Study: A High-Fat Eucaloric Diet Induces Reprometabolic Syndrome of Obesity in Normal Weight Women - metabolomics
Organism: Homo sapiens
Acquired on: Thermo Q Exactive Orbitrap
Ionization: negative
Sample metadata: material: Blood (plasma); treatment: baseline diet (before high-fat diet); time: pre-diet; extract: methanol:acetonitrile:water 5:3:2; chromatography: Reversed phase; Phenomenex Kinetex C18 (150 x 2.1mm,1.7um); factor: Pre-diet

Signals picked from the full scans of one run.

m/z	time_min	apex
191.019	0.53	8.3e6
643.090	0.53	5.1e5
117.018	0.53	4.3e5
215.067	0.53	2.5e6
315.042	0.53	5.4e5
145.013	0.53	4.7e5
144.869	0.54	1.5e6
70.945	0.54	1.1e6
427.009	0.54	1.0e6
674.033	0.54	4.6e5
170.832	0.54	4.0e5
146.866	0.54	1.4e6
148.863	0.54	5.2e5
72.942	0.55	1.2e6
96.968	0.55	1.1e7
132.945	0.55	3.1e6
80.973	0.55	2.0e6
87.007	0.55	1.3e6
130.956	0.55	8.4e5
78.958	0.55	8.0e5
477.950	0.55	3.9e5
343.995	0.56	1.3e8
342.000	0.56	8.8e6
132.029	0.56	3.1e6
146.045	0.56	2.2e6
70.945	0.56	1.8e6
87.971	0.56	1.3e6
134.942	0.56	1.1e6
197.807	0.56	9.9e5
359.990	0.56	9.6e5
89.968	0.56	9.1e5
82.970	0.56	8.7e5
248.979	0.56	6.7e5
144.969	0.56	6.5e5
80.915	0.56	4.4e5
379.972	0.56	1.0e7
195.976	0.56	2.4e6
142.972	0.56	2.2e6
140.975	0.56	2.0e6
193.978	0.56	1.9e6
197.973	0.56	1.2e6
203.067	0.56	9.6e5
195.810	0.56	7.8e5
160.841	0.56	6.6e5
377.976	0.56	6.2e5
162.838	0.56	6.2e5
301.983	0.56	5.7e5
199.804	0.56	5.2e5
329.483	0.56	4.7e5
78.917	0.56	4.6e5
250.976	0.56	4.1e5
199.969	0.56	4.1e5
125.945	0.56	3.9e5
246.982	0.56	3.9e5
89.023	0.57	2.7e6
128.034	0.57	2.2e6
288.998	0.57	6.4e5
303.980	0.57	5.1e5
153.868	0.58	4.0e6
155.865	0.58	2.7e6
183.015	0.58	2.6e6
174.839	0.58	7.5e5
172.842	0.58	6.7e5
162.842	0.58	5.9e5
164.839	0.58	4.5e5
154.868	0.58	4.5e5
157.862	0.58	4.0e5
87.007	0.58	4.1e6
92.927	0.58	1.5e6
94.924	0.58	1.0e6
202.997	0.58	9.0e5
128.891	0.58	6.0e5
185.056	0.58	4.7e5
167.020	0.59	5.3e7
335.050	0.59	2.2e6
168.018	0.59	6.9e5
91.002	0.59	6.3e5
266.947	0.59	5.7e5
296.038	0.59	5.5e5
437.931	0.59	4.8e5
166.012	0.59	4.7e5
106.040	0.59	4.7e5
137.873	0.59	4.2e5
401.954	0.59	4.1e5
548.001	0.59	3.9e5
134.893	0.59	1.4e7
136.890	0.59	4.3e6
83.024	0.59	2.9e6
135.894	0.59	1.5e6
243.968	0.59	1.5e6
171.946	0.59	1.4e6
98.023	0.59	9.0e5
75.007	0.59	8.3e5
68.013	0.59	7.9e5
132.899	0.59	7.6e5
113.034	0.59	6.2e5
72.992	0.59	6.1e5
224.979	0.59	4.8e5
99.924	0.59	4.2e5
115.050	0.59	4.2e5
89.023	0.60	6.6e7
116.927	0.60	5.0e6
197.031	0.60	3.7e6
115.039	0.60	3.1e6
103.039	0.60	2.3e6
117.054	0.60	2.0e6
175.072	0.60	8.2e5
112.984	0.60	6.5e5
150.888	0.60	5.3e5
85.003	0.60	4.7e5
177.033	0.60	4.2e5
92.024	0.60	4.2e5
94.979	0.61	2.1e6
285.990	0.62	2.1e6
239.016	0.62	1.4e6
124.006	0.63	6.0e6
131.045	0.63	1.9e6
104.034	0.63	1.8e6
74.023	0.63	1.7e6
432.059	0.63	4.3e5
145.061	0.64	3.2e7
325.126	0.64	7.2e6
88.039	0.64	2.8e6
204.981	0.64	2.1e6
146.064	0.64	1.8e6
127.050	0.64	1.3e6
268.104	0.64	1.0e6
284.099	0.64	7.9e5
254.088	0.64	5.5e5
311.110	0.64	4.4e5
304.071	0.64	4.3e5
179.055	0.65	3.2e7
215.032	0.65	1.2e7
225.061	0.65	1.1e7
129.054	0.65	9.5e6
119.034	0.65	4.6e6
113.023	0.65	4.4e6
161.045	0.65	4.4e6
101.023	0.65	3.9e6
359.120	0.65	3.2e6
71.012	0.65	3.1e6
143.034	0.65	2.9e6
118.050	0.65	2.5e6
174.088	0.65	2.1e6
239.077	0.65	2.0e6
131.034	0.65	1.2e6
298.115	0.65	1.1e6
149.044	0.65	9.0e5
177.040	0.65	8.9e5
131.081	0.65	7.9e5
178.050	0.65	7.8e5
354.152	0.65	6.3e5
277.033	0.65	6.2e5
278.982	0.65	5.7e5
309.119	0.65	4.0e5
223.046	0.65	4.0e5
130.050	0.65	3.9e5
188.986	0.66	7.3e5
367.105	0.66	3.9e5
114.055	0.66	5.8e6
116.927	0.66	4.5e6
294.120	0.66	6.4e5
206.103	0.66	4.2e5
163.060	0.67	1.2e6
209.066	0.67	9.9e5
223.082	0.67	6.8e5
172.991	0.67	1.5e7
116.070	0.67	1.3e7
180.066	0.67	5.9e6
187.006	0.67	4.5e6
112.050	0.67	3.1e6
212.002	0.67	3.0e6
263.104	0.67	2.4e6
243.062	0.67	1.3e6
218.997	0.67	7.4e5
360.131	0.67	6.8e5
296.135	0.67	5.2e5
146.081	0.67	3.9e5
130.086	0.68	3.9e6
148.043	0.68	1.3e6
286.998	0.68	1.2e6
94.979	0.69	2.6e6
89.023	0.70	3.5e6
96.968	0.70	6.5e5
154.061	0.76	1.2e6
94.979	0.76	3.4e6
194.905	0.76	1.6e6
89.023	0.77	8.7e5
94.979	0.79	2.4e6
83.024	0.82	1.2e6
94.979	0.88	3.2e6
83.024	0.91	1.7e6
140.985	0.92	9.8e5
94.979	1.00	3.0e6
94.979	1.03	2.5e6
83.024	1.05	1.8e6
94.979	1.09	3.1e6
140.985	1.09	1.0e6
116.927	1.09	7.5e6
83.024	1.09	1.9e6
172.957	1.09	1.8e6
134.893	1.09	1.4e6
164.071	1.09	9.8e5
117.927	1.09	8.9e5
83.024	1.12	1.5e6
94.979	1.13	3.1e6
187.006	1.27	2.9e6
94.979	1.27	2.8e6
94.979	1.35	2.8e6
134.972	1.37	5.7e5
84.989	1.37	4.2e5
162.967	1.40	1.1e6
218.950	1.40	8.6e5
152.977	1.41	6.0e5
286.938	1.42	4.9e5
354.925	1.42	4.5e5
288.953	1.43	6.4e5
112.984	1.44	1.2e7
220.965	1.44	4.8e5
112.984	1.46	1.7e7
248.961	1.46	2.9e6
180.972	1.46	2.0e6
316.948	1.46	1.6e6
384.936	1.46	6.7e5
466.939	1.47	4.7e5
398.951	1.50	7.3e5
480.954	1.50	5.4e5
99.005	1.52	4.1e5
112.984	1.53	1.6e7
276.992	1.53	2.7e6
262.976	1.53	2.7e6
291.008	1.53	2.1e6
344.979	1.53	1.7e6
358.995	1.53	1.5e6
330.964	1.53	1.5e6
373.011	1.53	9.9e5
426.982	1.53	8.6e5
412.967	1.53	7.9e5
440.998	1.53	6.9e5
128.003	1.53	6.1e5
494.970	1.53	5.5e5
508.985	1.53	4.8e5
455.014	1.53	4.0e5
305.023	1.56	9.7e5
127.000	1.57	2.1e7
141.016	1.57	1.8e7
209.004	1.57	2.1e6
194.988	1.57	2.0e6
223.020	1.57	1.5e6
374.969	1.57	6.4e5
360.953	1.57	6.2e5
306.982	1.57	4.9e5
442.957	1.57	4.1e5
428.941	1.60	3.9e5
292.966	1.61	6.3e5
346.938	1.61	6.1e5
112.984	1.63	1.7e7
156.990	1.63	1.0e6
278.950	1.63	7.2e5
332.922	1.63	6.2e5
142.974	1.63	1.6e6
264.935	1.63	1.1e6
348.896	1.63	4.9e5
196.946	1.64	5.7e5
280.909	1.64	5.1e5
128.958	1.64	3.9e6
94.979	1.70	1.6e6
98.023	1.70	4.1e5
239.092	1.71	7.6e5
94.979	1.72	2.0e6
224.062	1.73	1.3e6
199.007	1.74	4.9e5
203.082	1.74	7.4e6
103.014	1.74	9.6e5
68.013	1.74	7.5e5
271.070	1.74	6.1e5
221.082	1.74	5.3e5
157.086	1.74	4.8e5
113.034	1.74	4.5e5
94.979	1.75	2.6e6
173.104	1.75	8.8e5
173.117	1.75	5.7e5
136.050	1.75	4.4e5
122.035	1.75	4.3e5
193.099	1.76	6.1e5
213.022	1.76	4.1e5
179.057	1.76	1.4e6
254.623	1.76	4.6e5
83.024	1.77	3.4e6
118.926	1.77	5.0e5
255.631	1.78	7.8e5
185.118	1.78	5.5e5
187.133	1.78	5.4e5
134.972	1.78	4.2e5
367.159	1.79	2.7e6
242.176	1.79	1.2e6
162.967	1.79	1.1e6
172.957	1.79	1.3e6
369.175	1.79	6.5e5
94.979	1.80	3.2e6
140.985	1.80	1.3e6
155.001	1.80	7.7e5
91.002	1.80	7.7e5
449.150	1.81	7.2e5
194.905	1.84	1.2e6
363.061	1.84	2.0e6
121.028	1.84	1.3e6
261.060	1.84	6.6e5
175.079	1.84	5.5e5
300.044	1.85	1.2e6
71.012	1.85	4.8e5
86.023	1.85	4.6e5
345.050	1.85	1.6e6
377.077	1.85	3.9e5
299.045	1.86	9.9e6
242.176	1.86	2.7e6
377.022	1.86	1.6e6
301.041	1.86	9.8e5
367.032	1.86	8.9e5
76.969	1.86	6.1e5
359.011	1.86	4.7e5
307.065	1.86	1.8e6
339.003	1.86	1.2e6
503.109	1.86	5.4e5
285.083	1.87	9.9e7
239.078	1.87	9.2e7
299.099	1.87	3.2e7
240.077	1.87	6.6e6
443.142	1.87	5.5e6
275.055	1.87	3.9e6
221.067	1.87	2.0e6
267.073	1.87	1.5e6
146.024	1.87	8.1e5
359.066	1.87	4.8e5
265.148	1.88	3.7e6
297.153	1.88	1.6e6
277.185	1.88	5.6e5
301.096	1.89	1.9e6
277.052	1.89	1.4e6
302.074	1.89	7.3e5
127.000	1.89	2.3e6
144.044	1.90	1.4e6
311.169	1.91	4.7e6
134.893	1.91	1.6e6
309.174	1.91	6.8e5
165.040	1.91	5.9e5
136.890	1.91	4.8e5
239.068	1.92	8.4e5
143.107	1.92	1.2e6
267.124	1.93	9.9e5
293.180	1.93	8.5e5
100.932	1.93	6.1e5
421.227	1.93	4.7e5
144.922	1.93	4.1e5
325.185	1.94	4.0e6
540.331	1.94	5.6e6
554.347	1.94	2.0e6
608.320	1.94	6.2e5
476.279	1.94	5.7e5
207.105	1.95	6.5e6
161.099	1.95	2.7e6
283.104	1.95	1.0e6
237.098	1.95	5.5e5
221.121	1.95	1.1e7
339.200	1.96	1.9e6
158.060	1.97	1.8e6
564.331	1.98	2.8e6
578.347	1.98	1.1e6
882.530	1.98	4.9e5
141.016	2.01	1.8e6
478.294	2.02	5.5e5
443.142	2.05	1.3e6
239.060	2.07	5.4e6
143.107	2.07	1.6e6
223.028	2.07	9.4e5
240.058	2.07	6.7e5
106.040	2.08	6.8e6
357.123	2.09	5.0e5
465.305	2.09	4.9e5
160.956	2.10	5.3e5
429.180	2.11	3.0e6
405.268	2.11	8.3e5
443.196	2.11	6.5e5
146.071	2.12	4.7e5
171.067	2.13	7.6e5
222.077	2.13	5.1e5
431.185	2.13	3.6e6
445.200	2.13	1.4e6
403.252	2.13	4.3e5
383.175	2.14	1.2e6
227.165	2.14	8.4e5
446.171	2.14	7.1e5
459.203	2.14	5.3e5
473.218	2.14	4.0e5
365.164	2.15	4.6e6
169.122	2.15	8.5e5
194.082	2.15	5.2e5
106.040	2.16	1.9e7
157.122	2.16	8.0e6
411.170	2.18	2.6e6
